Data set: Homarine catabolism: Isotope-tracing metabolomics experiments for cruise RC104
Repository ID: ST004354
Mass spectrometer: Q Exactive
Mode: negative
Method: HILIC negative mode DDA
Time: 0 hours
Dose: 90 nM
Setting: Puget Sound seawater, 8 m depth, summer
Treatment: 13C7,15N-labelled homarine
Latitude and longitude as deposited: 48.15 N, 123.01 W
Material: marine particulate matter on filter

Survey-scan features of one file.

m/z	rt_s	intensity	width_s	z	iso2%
163.0615	227	5.4e4	6	-	-
186.0777	227	4.8e4	5	-	-
96.0553	227	4.4e4	6	-	-
147.0665	227	3.9e4	6	-	-
144.0556	227	3.2e4	6	-	-
90.0084	227	2.6e4	8	-	-
148.9233	227	2.6e4	21	-	-
61.0256	227	2.1e4	164	-	-
211.0664	227	1.9e4	12	-	-
212.0255	227	1.8e4	32	-	-
141.0003	229	8.7e4	39	-	-
157.0509	229	5.3e4	7	-	-
133.0508	229	5.1e4	12	-	-
171.0667	229	5.1e4	10	-	-
212.1308	229	5.0e4	29	-	-
162.0662	229	3.5e4	5	-	-
177.0772	229	2.8e4	9	-	-
150.9212	229	2.5e4	13	-	-
189.0771	229	2.3e4	5	-	-
119.0602	229	1.9e4	60	-	-
200.0932	229	1.7e4	22	-	-
162.0775	229	1.4e4	22	-	-
152.0455	229	1.4e4	12	-	-
474.2855	229	1.2e4	20	-	-
71.0125	229	1.2e4	25	-	-
61.0361	230	4.5e4	23	-	-
138.0378	230	2.6e4	17	-	-
61.1150	231	9.1e4	13	-	-
212.8741	231	5.3e4	16	-	-
211.2789	231	5.2e4	16	-	-
212.0167	231	4.7e4	42	-	-
146.0964	231	2.3e4	23	-	-
127.0501	231	1.7e4	74	-	-
164.0343	231	1.6e4	118	-	-
123.6725	231	1.2e4	50	-	-
61.0045	233	1.4e4	25	-	-
188.0919	234	1.2e4	17	-	-
132.0191	235	1.5e4	57	-	-
211.7864	235	1.4e4	13	-	-
250.0362	235	1.2e4	18	-	-
212.1325	237	4.1e4	24	-	-
61.0092	237	1.4e4	18	-	-
160.9532	237	1.2e4	8	-	-
61.0010	238	8.4e4	8	-	-
370.2342	238	3.1e4	20	-	-
187.1079	238	2.1e4	37	-	-
84.0271	239	1.6e4	40	-	-
61.0168	241	8.7e4	9	-	-
212.0172	241	4.4e4	20	-	-
211.9113	241	3.2e4	33	-	-
111.0187	241	2.7e4	36	-	-
212.2361	241	2.5e4	20	-	-
145.0859	241	1.3e4	52	-	-
143.0815	241	1.1e4	13	-	-
212.1232	243	2.1e4	36	-	-
211.0664	245	1.3e4	11	-	-
211.2785	246	4.4e4	12	-	-
119.0239	246	1.7e4	28	-	-
160.9715	246	1.5e4	29	-	-
187.0615	246	1.5e4	8	-	-
156.0557	246	1.2e4	43	-	-
61.0023	247	1.4e4	17	-	-
169.9278	249	1.8e4	50	-	-
200.0017	249	1.5e4	21	-	-
160.9533	249	1.2e4	64	-	-
210.0589	250	8.1e4	340	-	-
74.9925	250	5.3e4	21	-	-
103.9976	250	1.9e4	14	-	-
207.9443	250	1.6e4	43	-	-
112.9703	250	1.6e4	20	-	-
145.0508	251	8.0e4	9	-	-
122.0235	251	3.6e4	33	-	-
159.0288	251	1.5e4	26	-	-
133.0508	253	5.9e4	14	-	-
110.0347	253	5.0e4	16	-	-
138.0661	253	4.2e4	12	-	-
143.0702	253	3.0e4	34	-	-
69.0081	253	1.8e4	17	-	-
162.0775	253	1.7e4	17	-	-
138.9093	253	1.3e4	31	-	-
147.0665	254	4.3e4	16	-	-
135.0346	254	1.6e4	18	-	-
161.0457	254	1.2e4	10	-	-
84.0271	254	1.2e4	17	-	-
89.0132	255	1.3e4	19	-	-
272.0184	256	1.5e4	66	-	-
128.0341	256	1.3e4	12	-	-
167.9307	258	5.1e4	117	-	-
158.9553	259	1.5e4	17	-	-
212.0252	259	1.4e4	43	-	-
95.0602	259	1.3e4	10	-	-
144.0655	259	1.1e4	24	-	-
61.0168	260	6.4e4	13	-	-
74.9925	260	5.1e4	114	-	-
98.9655	262	1.9e4	51	-	-
172.0618	262	1.7e4	16	-	-
132.8667	262	1.4e4	17	-	-
198.9537	262	1.3e4	13	-	-
145.0509	263	9.0e4	16	-	-
61.1150	263	8.3e4	17	-	-
212.1308	263	3.9e4	9	-	-
159.0666	263	3.3e4	17	-	-
116.0242	263	2.2e4	22	-	-
228.0694	263	2.1e4	93	-	-
189.0773	263	1.8e4	18	-	-
198.0779	263	1.8e4	33	-	-
216.0883	263	1.6e4	17	-	-
133.0396	263	1.3e4	33	-	-
212.0185	264	2.9e4	15	-	-
185.0117	264	1.7e4	17	-	-
96.9343	264	1.6e4	12	-	-
100.0027	264	1.3e4	23	-	-
96.9761	266	7.4e4	123	-	-
87.0074	267	8.7e4	30	-	-
178.0262	267	1.4e4	15	-	-
103.0388	268	2.3e4	20	-	-
164.0013	268	1.5e4	29	-	-
115.0056	268	1.4e4	17	-	-
61.0257	270	1.5e4	8	-	-
214.0092	270	1.4e4	22	-	-
115.0388	271	9.3e4	44	-	-
207.0873	271	1.5e4	5	-	-
211.0664	271	1.5e4	8	-	-
94.9641	271	1.2e4	20	-	-
211.2765	271	1.2e4	13	-	-
211.7863	272	1.4e4	25	-	-
122.9663	273	8.8e4	51	-	-
139.0059	273	3.4e4	25	-	-
211.9121	273	2.5e4	7	-	-
125.8991	273	1.7e4	37	-	-
357.0613	273	1.2e4	28	-	-
125.8981	273	1.2e4	51	-	-
212.0171	275	4.1e4	60	-	-
96.9684	275	3.7e4	83	-	-
152.0376	275	3.7e4	17	-	-
246.9294	275	1.8e4	42	-	-
154.9463	275	1.5e4	68	-	-
76.9900	275	1.3e4	21	-	-
212.3616	275	1.2e4	28	-	-
107.9328	276	1.2e4	72	-	-
156.9955	276	1.2e4	12	-	-
128.0341	278	1.2e4	43	-	-
250.0364	279	1.3e4	14	-	-
194.9390	280	1.3e4	12	-	-
355.1872	283	1.3e4	64	-	-
76.9867	284	3.1e4	17	-	-
113.0344	284	1.5e4	22	-	-
61.1150	285	8.5e4	9	-	-
211.2790	285	5.5e4	47	-	-
212.8741	285	4.8e4	31	-	-
133.0508	285	4.7e4	8	-	-
131.0351	285	4.0e4	10	-	-
215.0993	285	1.6e4	9	-	-
160.0506	285	1.1e4	21	-	-
172.9570	286	4.9e4	88	-	-
160.0618	286	1.8e4	10	-	-
77.9683	286	1.1e4	37	-	-
112.9843	288	1.4e4	77	-	-
94.0285	288	1.3e4	93	-	-
69.0081	288	1.2e4	11	-	-
108.9952	289	4.7e4	19	-	-
132.8667	289	1.4e4	25	-	-
294.1790	289	1.4e4	59	-	-
65.9972	291	4.5e4	9	-	-
104.0241	291	1.5e4	13	-	-
138.0298	291	1.5e4	34	-	-
79.9560	291	1.3e4	12	-	-
474.2854	291	1.2e4	9	-	-
145.0508	292	7.9e4	15	-	-
115.0055	292	1.2e4	14	-	-
61.0359	293	3.1e4	13	-	-
135.0492	293	1.5e4	9	-	-
213.5130	293	1.1e4	9	-	-
151.0061	293	1.1e4	15	-	-
162.0775	294	2.0e4	30	-	-
133.0589	294	1.6e4	28	-	-
156.9955	294	1.2e4	9	-	-
140.9644	297	3.2e4	128	-	-
160.9484	297	1.8e4	56	-	-
143.9145	297	1.7e4	35	-	-
135.0347	297	1.2e4	31	-	-
236.1244	298	1.7e4	63	-	-
215.0992	298	1.4e4	14	-	-
125.8991	298	1.3e4	6	-	-
325.1840	300	2.3e4	44	-	-
188.0920	300	1.4e4	37	-	-
61.0360	301	4.6e4	17	-	-
135.0665	301	2.1e4	8	-	-
84.0441	301	1.5e4	9	-	-
152.0455	301	1.5e4	21	-	-
141.0002	302	6.4e4	6	-	-
146.0713	302	3.3e4	6	-	-
65.0132	304	7.2e4	8	-	-
95.0237	304	4.4e4	37	-	-
66.0084	304	2.8e4	21	-	-
61.1153	304	2.7e4	12	-	-
212.8765	304	2.1e4	8	-	-
110.0428	304	1.6e4	42	-	-
198.9537	304	1.3e4	33	-	-
94.0033	304	1.3e4	23	-	-
98.0346	304	1.3e4	8	-	-
216.0695	304	1.1e4	9	-	-
215.0092	305	6.2e4	153	-	-
212.0255	305	1.7e4	35	-	-
123.6558	305	1.2e4	96	-	-
188.9045	305	1.2e4	8	-	-
61.0013	306	2.7e4	16	-	-
211.9118	306	2.7e4	17	-	-
61.0170	307	5.0e4	14	-	-
61.0167	307	4.7e4	19	-	-
212.1309	307	4.1e4	40	-	-
119.0602	307	2.7e4	13	-	-
90.0084	307	2.1e4	21	-	-
273.9167	307	1.7e4	14	-	-
119.0238	307	1.4e4	30	-	-
121.0507	309	6.9e4	16	-	-
133.0507	309	6.9e4	9	-	-
130.0398	309	6.1e4	12	-	-
150.0662	309	5.4e4	26	-	-
131.0351	309	5.3e4	13	-	-
118.0398	309	5.3e4	24	-	-
157.0509	309	5.0e4	24	-	-
171.0666	309	4.7e4	22	-	-
159.0665	309	4.4e4	20	-	-
147.0665	309	4.2e4	24	-	-
162.0662	309	3.3e4	24	-	-
144.0556	309	2.8e4	13	-	-
161.0823	309	2.0e4	16	-	-
135.0552	310	1.9e4	29	-	-
172.0618	310	1.9e4	13	-	-
134.8934	310	1.2e4	8	-	-
93.0000	311	6.1e4	19	-	-
281.2483	311	1.9e4	84	-	-
207.9442	311	1.8e4	13	-	-
215.0671	311	1.3e4	13	-	-
110.0347	313	5.2e4	43	-	-
163.0616	313	4.3e4	24	-	-
108.0554	313	3.7e4	25	-	-
93.0081	313	2.9e4	55	-	-
197.0421	313	2.3e4	25	-	-
113.0344	313	2.1e4	26	-	-
96.9761	314	7.8e4	103	-	-
107.0431	314	7.5e4	21	-	-
84.9498	314	6.6e4	130	-	-
96.0554	314	4.6e4	24	-	-
212.0168	314	4.1e4	18	-	-
173.0459	314	2.3e4	24	-	-
133.0395	314	2.2e4	25	-	-
198.0779	314	2.1e4	45	-	-
84.0271	314	2.0e4	16	-	-
156.0556	314	1.7e4	21	-	-
166.0612	314	1.7e4	16	-	-
107.0367	314	1.6e4	80	-	-
108.0383	314	1.5e4	18	-	-
84.0441	314	1.3e4	8	-	-
150.0298	314	1.2e4	12	-	-
124.9828	315	2.3e4	19	-	-
228.0694	315	2.3e4	19	-	-
123.0187	315	1.9e4	16	-	-
124.0003	315	1.3e4	11	-	-
134.0348	317	7.6e4	24	-	-
122.0347	317	5.8e4	21	-	-
231.9429	317	4.5e4	16	-	-
245.8944	317	3.9e4	14	-	-
108.0190	317	3.2e4	38	-	-
116.0242	317	2.1e4	18	-	-
265.1572	317	1.3e4	9	-	-
139.0501	317	1.3e4	12	-	-
160.0506	317	1.3e4	13	-	-
243.8989	318	7.1e4	38	-	-
212.8742	318	5.7e4	26	-	-
211.2788	318	5.5e4	41	-	-
101.9795	318	4.3e4	58	-	-
250.8913	318	2.4e4	10	-	-
241.8986	318	2.2e4	34	-	-
251.0315	318	1.8e4	42	-	-
210.9454	318	1.3e4	10	-	-
248.8932	319	3.9e4	27	-	-
161.9126	319	3.0e4	27	-	-
61.0194	319	2.4e4	28	-	-
149.0457	319	2.3e4	38	-	-
61.0022	319	2.0e4	66	-	-
212.1230	319	1.9e4	22	-	-
186.9048	319	1.8e4	26	-	-
61.0360	321	4.9e4	13	-	-
129.0181	321	2.8e4	38	-	-
167.9516	321	1.9e4	38	-	-
132.0191	321	1.5e4	16	-	-
112.9843	321	1.4e4	10	-	-
257.1503	322	3.8e4	20	-	-
61.8612	322	1.4e4	13	-	-
225.9261	322	1.2e4	14	-	-
164.9630	323	1.9e4	48	-	-
401.8981	323	1.6e4	25	-	-
73.0282	324	4.7e4	47	-	-
61.1149	326	9.1e4	7	-	-
316.9207	326	2.0e4	37	-	-
61.0042	326	1.5e4	50	-	-
171.1017	326	1.2e4	12	-	-
273.0760	327	2.3e4	46	-	-
186.9576	327	1.7e4	39	-	-
125.8987	327	1.7e4	29	-	-
61.0364	328	2.4e4	62	-	-
181.9368	328	1.3e4	37	-	-
163.0754	328	1.3e4	11	-	-
99.9244	330	1.4e4	34	-	-
199.1695	331	2.8e4	95	-	-
212.0251	331	1.6e4	40	-	-
160.9532	331	1.4e4	40	-	-
297.1525	331	1.3e4	13	-	-
105.0445	332	9.2e4	11	-	-
133.0508	332	6.1e4	7	-	-
133.0395	332	1.8e4	8	-	-
162.0774	332	1.7e4	16	-	-
124.0004	332	1.4e4	16	-	-
136.0504	334	9.0e4	5	-	-
65.0132	334	8.4e4	11	-	-
68.0128	334	7.7e4	5	-	-
148.0506	334	6.3e4	5	-	-
138.0661	334	5.6e4	8	-	-
95.0237	334	5.4e4	5	-	-
122.0347	334	5.2e4	5	-	-
134.0712	334	3.6e4	35	-	-
108.0554	334	3.5e4	11	-	-
162.0662	334	3.1e4	9	-	-
133.0589	334	1.8e4	9	-	-
95.9843	334	1.2e4	25	-	-
161.0822	334	1.2e4	9	-	-
114.9330	335	1.3e4	27	-	-
188.0920	335	1.2e4	20	-	-
207.0657	336	4.6e4	58	-	-
61.0036	336	2.3e4	42	-	-
61.0193	336	2.3e4	27	-	-
212.1153	336	1.1e4	11	-	-
141.0002	337	8.7e4	42	-	-
121.0282	337	2.9e4	51	-	-
61.0104	337	1.1e4	10	-	-
149.0598	339	1.5e4	25	-	-
158.9553	340	1.5e4	21	-	-
212.1230	340	1.4e4	50	-	-
131.0702	341	1.8e4	17	-	-
134.0348	343	7.8e4	5	-	-
133.0507	343	7.6e4	5	-	-
131.0351	343	6.3e4	7	-	-
186.0776	343	5.7e4	8	-	-
163.0615	343	5.5e4	7	-	-
212.0171	343	4.2e4	56	-	-
175.0616	343	3.3e4	23	-	-
252.9299	343	2.5e4	51	-	-
135.0552	343	1.9e4	11	-	-
211.7863	343	1.8e4	8	-	-
119.0238	343	1.7e4	30	-	-
112.0503	343	1.4e4	33	-	-
212.0183	344	3.5e4	13	-	-
236.1243	347	1.5e4	9	-	-
152.0376	348	3.8e4	24	-	-
95.0601	348	1.4e4	34	-	-
125.8987	348	1.3e4	8	-	-
61.1150	349	8.6e4	11	-	-
135.0346	349	1.2e4	33	-	-
61.0141	351	2.2e4	32	-	-
133.0508	352	5.3e4	12	-	-
101.0343	352	1.5e4	11	-	-
337.3302	352	1.2e4	23	-	-
90.0084	353	1.7e4	23	-	-
134.8934	353	1.2e4	13	-	-
96.0077	355	2.4e4	45	-	-
173.0447	355	1.7e4	35	-	-
265.1572	355	1.7e4	37	-	-
177.0772	356	2.1e4	9	-	-
146.0349	356	1.8e4	27	-	-
189.0773	356	1.7e4	11	-	-
135.0664	356	1.5e4	19	-	-
119.0602	356	1.4e4	21	-	-
156.0556	356	1.3e4	13	-	-
211.0665	356	1.3e4	14	-	-
117.0908	356	1.2e4	87	-	-
107.0367	356	1.2e4	27	-	-
147.0664	357	3.1e4	8	-	-
212.2361	357	2.9e4	11	-	-
124.0004	357	1.3e4	15	-	-
141.0002	359	7.0e4	22	-	-
157.0509	359	3.1e4	7	-	-
212.1309	360	4.0e4	106	-	-
71.0125	360	3.3e4	58	-	-
102.0546	361	5.4e4	6	-	-
228.0693	361	2.0e4	34	-	-
160.0141	361	1.2e4	14	-	-
156.9420	363	1.2e4	10	-	-
91.0387	364	4.8e4	28	-	-
122.0347	364	3.6e4	7	-	-
144.0556	364	2.5e4	30	-	-
147.0662	364	2.3e4	9	-	-
66.0084	364	2.1e4	24	-	-
113.0344	364	1.5e4	25	-	-
132.0191	364	1.5e4	45	-	-
84.0271	364	1.2e4	11	-	-
154.0863	366	5.2e4	229	-	-
61.0169	366	4.6e4	19	-	-
172.0064	367	4.6e4	24	-	-
